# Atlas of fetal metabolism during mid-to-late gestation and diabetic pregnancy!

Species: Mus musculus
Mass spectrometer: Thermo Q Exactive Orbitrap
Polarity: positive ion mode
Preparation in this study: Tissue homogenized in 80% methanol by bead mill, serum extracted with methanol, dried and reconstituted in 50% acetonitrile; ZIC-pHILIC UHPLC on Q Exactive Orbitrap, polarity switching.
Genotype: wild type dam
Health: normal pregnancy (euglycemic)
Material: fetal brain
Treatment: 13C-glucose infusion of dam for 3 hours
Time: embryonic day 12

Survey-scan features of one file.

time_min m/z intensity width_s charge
4.77 193.154 5.6e4 22 -
4.77 118.109 5.2e4 28 -
4.77 118.062 5.0e4 25 -
4.77 102.055 4.8e4 47 -
4.77 414.128 3.8e4 28 -
4.77 202.118 3.8e4 38 -
4.77 292.148 3.1e4 16 -
4.82 321.200 1.9e5 19 1
4.82 150.076 1.7e5 28 -
4.82 150.038 1.6e5 25 -
4.82 151.057 1.4e5 22 -
4.82 164.091 9.5e4 72 -
4.82 119.102 8.4e4 19 -
4.82 261.119 5.4e4 159 -
4.82 252.161 5.2e4 28 -
4.82 268.102 4.9e4 22 -
4.82 150.047 3.5e4 25 -
4.82 338.136 3.0e4 22 -
4.82 186.159 2.9e4 13 -
4.88 104.053 2.3e5 28 -
4.88 150.051 1.5e5 25 -
4.88 150.079 1.3e5 34 -
4.88 150.064 1.1e5 28 -
4.88 269.086 1.1e5 34 -
4.88 209.068 9.0e4 73 -
4.88 235.079 6.8e4 267 -
4.88 291.068 6.1e4 25 -
4.88 151.054 5.8e4 22 -
4.88 150.066 5.7e4 25 -
4.88 194.021 5.4e4 19 -
4.88 257.073 4.6e4 19 -
4.88 214.125 4.0e4 72 -
4.88 204.353 3.8e4 28 -
4.88 170.041 3.7e4 22 -
4.88 124.096 3.5e4 95 -
4.88 207.126 3.3e4 22 -
4.88 420.195 2.7e4 63 -
4.93 176.139 1.0e5 31 -
4.93 445.162 9.4e4 41 -
4.93 134.034 9.2e4 25 -
4.93 150.107 6.2e4 19 -
4.93 135.027 6.2e4 31 -
4.93 227.063 5.0e4 28 -
4.93 388.188 5.0e4 31 -
4.93 155.044 3.7e4 41 -
4.98 118.105 2.4e5 16 -
4.98 243.052 1.3e5 22 -
4.98 118.189 8.1e4 15 -
4.98 118.065 7.6e4 25 -
4.98 288.190 7.2e4 25 -
4.98 118.107 6.3e4 16 -
4.98 106.050 4.5e4 41 -
4.98 204.045 4.4e4 22 -
4.98 172.059 3.5e4 19 -
4.98 201.086 3.5e4 25 -
4.98 406.179 3.5e4 41 -
4.98 248.105 3.1e4 19 -
5.03 409.185 2.0e5 22 1
5.03 146.059 1.5e5 28 -
5.03 136.042 1.0e5 22 -
5.03 150.009 6.7e4 25 -
5.03 154.071 5.2e4 25 -
5.03 132.080 3.6e4 22 -
5.03 256.262 3.4e4 73 -
5.03 205.064 3.3e4 22 -
5.03 252.117 2.8e4 16 -
5.08 144.080 9.4e4 25 -
5.08 176.127 8.0e4 31 -
5.08 375.200 4.6e4 22 -
5.08 456.101 4.0e4 31 -
5.08 473.175 4.0e4 19 -
5.08 170.059 3.9e4 25 -
5.08 308.159 2.9e4 25 -
5.08 274.174 2.8e4 50 -
5.08 172.096 2.7e4 57 -
5.08 206.066 2.6e4 38 -
5.08 257.123 2.3e4 19 -
5.14 139.049 1.9e5 28 -
5.14 192.159 1.1e5 22 -
5.14 245.159 6.9e4 31 -
5.14 423.180 6.2e4 73 -
5.14 159.091 6.0e4 28 -
5.14 261.083 4.3e4 16 -
5.14 656.144 3.8e4 25 -
5.14 244.117 3.4e4 50 -
5.14 654.328 2.7e4 41 -
5.14 443.226 2.4e4 19 -
5.14 365.205 2.3e4 67 -
5.14 450.093 2.2e4 19 -
5.14 452.319 2.1e4 57 -
5.14 404.983 1.6e4 28 -
5.14 383.203 1.6e4 22 -
5.19 184.071 1.2e5 31 -
5.19 295.127 1.1e5 25 1
5.19 205.081 9.2e4 38 -
5.19 245.015 8.6e4 35 -
5.19 327.006 6.1e4 44 -
5.19 147.076 5.0e4 57 -
5.19 119.070 3.7e4 16 -
5.19 182.047 2.9e4 22 -
5.19 527.050 2.7e4 13 -
5.19 199.063 2.6e4 25 -
5.19 186.123 2.6e4 35 -
5.19 328.203 2.4e4 22 -
5.19 462.703 2.3e4 28 -
5.19 242.157 2.2e4 57 -
5.19 418.162 2.0e4 19 -
5.19 431.062 1.9e4 13 -
5.19 260.989 1.9e4 19 -
5.24 218.078 2.3e5 22 -
5.24 401.095 2.3e5 19 1
5.24 261.143 1.8e5 34 -
5.24 445.059 8.6e4 25 -
5.24 342.200 4.7e4 31 -
5.24 645.102 3.5e4 16 -
5.24 246.132 3.3e4 41 -
5.24 322.051 2.9e4 19 -
5.24 412.138 2.8e4 13 -
5.24 232.093 2.6e4 16 -
5.24 512.096 2.6e4 22 -
5.24 483.117 2.3e4 13 -
5.24 138.036 2.2e4 25 -
5.24 243.136 1.9e4 19 -
5.24 101.060 1.8e4 25 -
5.24 160.060 1.5e4 16 -
5.24 667.084 1.3e4 19 -
5.24 257.167 1.3e4 16 -
5.24 130.064 1.2e4 31 -
5.29 194.047 1.8e5 28 1
5.29 371.156 9.1e4 22 -
5.29 239.007 7.5e4 28 -
5.29 279.028 6.7e4 22 -
5.29 301.010 6.1e4 31 -
5.29 220.117 4.1e4 16 -
5.29 192.049 3.2e4 28 -
5.29 382.091 3.0e4 13 -
5.29 538.093 2.8e4 25 -
5.29 501.053 2.7e4 13 -
5.29 786.594 1.8e4 41 -
5.29 467.040 1.7e4 19 -
5.29 230.112 1.5e4 25 -
5.29 150.112 1.4e4 28 -
5.29 100.051 1.3e4 16 -
5.35 222.096 1.2e5 31 -
5.35 348.140 9.9e4 19 -
5.35 212.103 9.1e4 70 -
5.35 278.133 4.4e4 19 -
5.35 444.135 3.7e4 13 -
5.35 258.118 3.3e4 25 -
5.35 171.137 2.5e4 41 -
5.35 266.122 2.4e4 28 -
5.35 197.057 1.9e4 22 -
5.35 325.159 1.8e4 31 -
5.35 117.985 1.6e4 25 -
5.35 808.580 1.2e4 28 -
5.40 212.126 1.7e5 38 -
5.40 212.111 9.9e4 31 -
5.40 359.183 7.1e4 25 -
5.40 197.052 6.3e4 28 -
5.40 212.079 5.8e4 25 -
5.40 396.106 4.3e4 16 -
5.40 212.052 4.2e4 31 -
5.40 455.178 3.7e4 25 -
5.40 437.040 2.7e4 22 -
5.40 238.073 2.6e4 16 -
5.40 616.173 2.5e4 60 1
5.40 188.091 2.3e4 35 -
5.40 134.134 2.1e4 22 -
5.40 104.082 2.0e4 38 -
5.40 192.086 1.8e4 25 -
5.40 74.024 1.3e4 12 -
5.45 212.059 1.7e5 38 1
5.45 212.086 1.6e5 28 -
5.45 166.107 1.2e5 28 -
5.45 292.149 1.1e5 19 -
5.45 330.129 1.1e5 16 -
5.45 224.112 8.9e4 35 -
5.45 158.044 7.4e4 25 -
5.45 212.071 7.0e4 38 -
5.45 312.163 6.5e4 19 -
5.45 216.097 5.5e4 22 -
5.45 212.135 4.3e4 31 -
5.45 282.082 2.8e4 19 -
5.45 500.294 2.8e4 22 -
5.45 174.997 2.7e4 25 -
5.45 238.127 2.0e4 28 -
5.45 212.341 1.9e4 22 -
5.45 127.050 1.8e4 25 -
5.45 215.138 1.6e4 44 -
5.45 202.106 1.4e4 28 -
5.45 282.153 1.4e4 16 -
5.45 247.127 1.2e4 19 -
5.45 215.174 1.2e4 19 -
5.50 212.083 1.5e5 57 -
5.50 356.216 1.5e5 22 1
5.50 217.067 1.5e5 28 1
5.50 192.158 8.4e4 10 -
5.50 212.075 6.2e4 38 -
5.50 195.087 4.4e4 222 -
5.50 339.174 3.9e4 22 -
